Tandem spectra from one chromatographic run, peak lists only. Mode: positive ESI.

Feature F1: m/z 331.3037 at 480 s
125.130;190
158.965;272
212.934;54
284.808;300
295.188;269
310.839;54
313.298;278
315.112;198
326.902;241
329.247;184
331.300;1000

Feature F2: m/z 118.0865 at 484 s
100.025;288
118.087;1000

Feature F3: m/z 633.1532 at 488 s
244.884;26
249.180;12
253.193;8
326.164;44
360.850;28
371.077;27
423.204;13
517.411;34
519.778;24
523.760;8
524.856;16
548.812;29
554.708;27
556.805;18
585.856;8
612.655;35
627.742;8
633.151;1000

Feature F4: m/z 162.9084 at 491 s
117.964;237
147.090;328
162.908;1000

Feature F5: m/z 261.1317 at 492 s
202.899;72
221.174;91
237.895;58
238.918;142
261.130;1000

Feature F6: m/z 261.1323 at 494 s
139.867;186
156.892;1000
157.896;701

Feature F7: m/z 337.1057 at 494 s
308.089;301
310.996;55
334.975;188
337.103;1000

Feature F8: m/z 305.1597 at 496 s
87.115;28
132.975;30
163.911;137
282.317;28
285.821;106
305.157;1000

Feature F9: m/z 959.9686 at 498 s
80.950;174
351.198;140
460.739;82
558.307;123
665.668;82
719.632;83
767.666;94
792.868;100
818.619;129
846.509;230
869.691;149
882.010;103
894.599;87
918.656;87
922.607;152
922.864;82
933.995;156
956.182;125
956.403;181
957.524;130
957.979;132
959.958;1000

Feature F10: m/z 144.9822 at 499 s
81.942;88
101.072;522
121.967;1000
144.984;927

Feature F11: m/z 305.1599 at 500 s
188.846;24
247.150;34
265.167;139
283.885;60
305.157;1000

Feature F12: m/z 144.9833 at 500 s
85.043;240
121.966;674
144.986;1000

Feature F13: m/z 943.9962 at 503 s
230.937;35
233.167;43
687.467;39
747.462;45
750.378;44
754.650;56
754.734;34
763.616;27
780.641;41
800.621;36
820.643;38
841.592;51
858.612;43
860.562;26
876.644;34
879.515;21
903.011;29
915.490;56
924.528;31
940.668;25
940.832;57
943.996;1000

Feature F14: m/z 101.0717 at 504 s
101.018;250
101.071;1000

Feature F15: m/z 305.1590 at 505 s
125.085;18
278.125;104
305.158;1000

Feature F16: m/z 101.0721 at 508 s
101.070;1000
101.105;124

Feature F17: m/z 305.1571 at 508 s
171.901;17
218.938;64
238.915;72
246.112;55
275.083;49
281.902;82
303.137;67
305.160;1000

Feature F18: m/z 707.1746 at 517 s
106.970;45
175.140;263
183.959;50
184.888;203
212.162;174
318.986;156
390.858;124
431.077;62
456.391;47
516.953;112
523.753;52
536.775;198
550.742;156
569.457;102
611.684;127
617.588;72
622.755;159
644.654;194
697.349;62
704.709;134
705.437;159
707.177;1000

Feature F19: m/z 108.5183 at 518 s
75.963;300
99.513;1000

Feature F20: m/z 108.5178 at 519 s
97.007;1000

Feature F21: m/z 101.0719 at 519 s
90.525;161
97.031;179
101.071;1000

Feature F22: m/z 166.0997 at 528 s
166.101;1000

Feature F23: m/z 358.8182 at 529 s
184.814;87
184.888;386
191.902;266
192.897;541
220.929;82
222.989;251
293.179;498
302.102;145
310.900;222
321.869;493
332.146;536
338.873;1000
338.925;324
339.865;261
340.866;420
357.261;232

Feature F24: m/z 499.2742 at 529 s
242.852;94
302.834;38
320.861;168
362.858;80
390.845;98
392.211;66
404.772;149
408.759;198
411.380;98
415.082;31
423.244;72
430.931;93
438.828;101
450.941;145
461.768;114
462.774;168
499.278;1000

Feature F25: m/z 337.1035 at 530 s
311.905;758
319.200;903
335.177;1000

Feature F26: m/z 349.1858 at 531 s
98.926;27
164.931;123
226.122;98
252.909;86
256.894;106
262.870;76
300.893;62
320.840;27
320.945;133
328.876;106
347.215;168
349.181;1000

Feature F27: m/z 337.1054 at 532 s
162.019;1000
277.865;626
335.173;299
335.310;421

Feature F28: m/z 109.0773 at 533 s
99.513;158
109.080;1000

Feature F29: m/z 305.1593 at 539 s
200.106;55
235.899;60
256.907;58
265.882;52
282.899;43
303.147;100
305.160;1000

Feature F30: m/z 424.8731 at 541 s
90.977;222
139.127;56
144.004;404
184.883;121
222.909;651
240.917;843
244.895;394
253.122;91
263.907;333
300.890;712
301.891;187
308.904;621
309.898;354
350.149;157
360.851;1000
361.086;177
362.839;328
375.155;333
376.861;126
378.893;283
379.263;263

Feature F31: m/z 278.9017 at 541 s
80.947;1000
218.112;676
222.130;438
233.127;733
252.911;486
261.905;343
278.905;657

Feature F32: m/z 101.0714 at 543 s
101.072;1000
101.536;30

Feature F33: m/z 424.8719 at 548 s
90.977;237
190.903;137
222.911;166
225.909;205
240.914;446
241.918;112
256.990;215
270.074;139
272.098;168
276.962;222
280.903;193
308.907;1000
310.904;159
312.927;185
330.908;212
342.850;115
343.847;149
344.922;90
360.849;266
362.838;149
378.864;295
386.934;83

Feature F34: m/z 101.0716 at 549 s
101.071;1000
101.104;140

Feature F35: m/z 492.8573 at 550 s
154.960;122
158.962;307
222.909;228
240.921;1000
258.887;199
262.904;180
300.880;221
304.859;137
320.862;153
322.853;120
354.804;192
378.832;137
382.833;571
398.832;221
400.837;329
416.884;187
420.797;201
426.837;153
428.825;194
444.891;221
446.856;113
474.971;141

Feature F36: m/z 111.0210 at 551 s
100.015;1000

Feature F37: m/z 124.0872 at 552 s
84.065;14
124.087;1000

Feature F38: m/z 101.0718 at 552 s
100.075;118
100.952;119
101.072;1000

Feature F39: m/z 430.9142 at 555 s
80.943;251
91.083;113
158.965;348
160.966;47
226.148;166
226.954;1000
265.012;138
298.878;238
300.885;332
300.920;149
337.218;296
338.342;138
368.874;88
378.085;99
387.052;221
429.241;80
429.317;177

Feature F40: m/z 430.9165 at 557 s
84.077;62
90.978;207
158.963;427
204.981;255
226.951;1000
227.949;210
240.912;121
257.058;255
270.306;62
300.884;469
316.860;145
361.852;124
392.895;193
429.269;166

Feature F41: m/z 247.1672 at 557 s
124.086;1000
181.971;216
206.137;193

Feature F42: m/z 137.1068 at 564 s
109.078;686
137.106;1000

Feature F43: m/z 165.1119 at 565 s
124.089;882
125.115;649
148.074;443
165.111;1000

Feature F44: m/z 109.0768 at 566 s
109.075;1000
109.097;289

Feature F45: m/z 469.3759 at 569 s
174.084;32
287.168;172
308.842;125
322.867;38
420.784;62
422.794;174
440.801;348
469.376;1000

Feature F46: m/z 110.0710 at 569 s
109.074;608
110.071;1000
110.096;140

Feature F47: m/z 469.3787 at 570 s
104.969;200
132.967;277
337.114;79
342.829;151
345.823;130
362.815;228
407.815;77
421.798;166
422.781;70
423.780;135
424.790;133
466.821;72
469.374;1000

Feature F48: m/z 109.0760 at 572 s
108.088;312
109.076;1000

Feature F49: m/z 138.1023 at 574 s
121.076;1000

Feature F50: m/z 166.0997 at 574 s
123.092;217
124.090;424
166.100;1000

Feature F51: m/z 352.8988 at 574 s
80.943;281
158.989;602
200.926;191
219.061;220
222.900;149
240.929;317
306.970;58
308.910;1000
314.983;220
325.877;165
334.206;42
336.989;178
351.183;223

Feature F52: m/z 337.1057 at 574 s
185.885;151
270.991;146
278.901;77
296.330;141
306.869;32
337.104;1000

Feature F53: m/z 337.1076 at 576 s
135.000;236
188.094;45
194.173;45
262.732;45
280.214;82
299.908;45
327.156;109
335.156;226
335.271;151
337.106;1000

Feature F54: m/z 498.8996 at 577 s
134.998;191
158.965;266
170.025;275
193.170;54
210.992;299
226.955;1000
300.882;385
303.069;78
304.853;191
322.870;880
362.858;152
365.798;57
369.875;188
374.993;137
381.299;212
390.845;87
419.741;191
438.831;212
444.766;191
449.747;152
450.773;161
451.171;248

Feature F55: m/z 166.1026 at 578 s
124.087;320
166.100;1000

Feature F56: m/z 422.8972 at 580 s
129.087;216
216.924;155
218.917;122
218.938;122
222.911;798
226.934;85
240.918;1000
241.074;191
242.846;87
278.898;158
285.027;125
308.868;136
310.909;306
330.877;146
330.897;144
331.888;209
338.860;136
342.841;153
358.827;45
360.854;80
378.797;66
421.226;151

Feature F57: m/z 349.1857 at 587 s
259.141;188
301.874;142
320.891;148
347.154;81
349.185;1000

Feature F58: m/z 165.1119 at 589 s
124.087;1000
125.080;454
148.088;431
149.083;638

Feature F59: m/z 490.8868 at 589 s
158.964;223
222.907;733
240.915;1000
241.915;284
308.913;318
312.882;172
322.897;267
322.965;176
330.884;216
330.933;236
360.854;362
376.890;554
398.872;179
400.845;139
401.886;139
416.880;176
418.893;270
428.836;159
444.873;368
488.259;186
488.373;159
489.319;145

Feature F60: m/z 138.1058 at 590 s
137.073;159
137.106;607
138.104;1000
138.130;336

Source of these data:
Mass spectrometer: maXis
Method: C18 reverse phase, ESI positive, maXis
Run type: pooled QC
Project: Shiseido skin samples
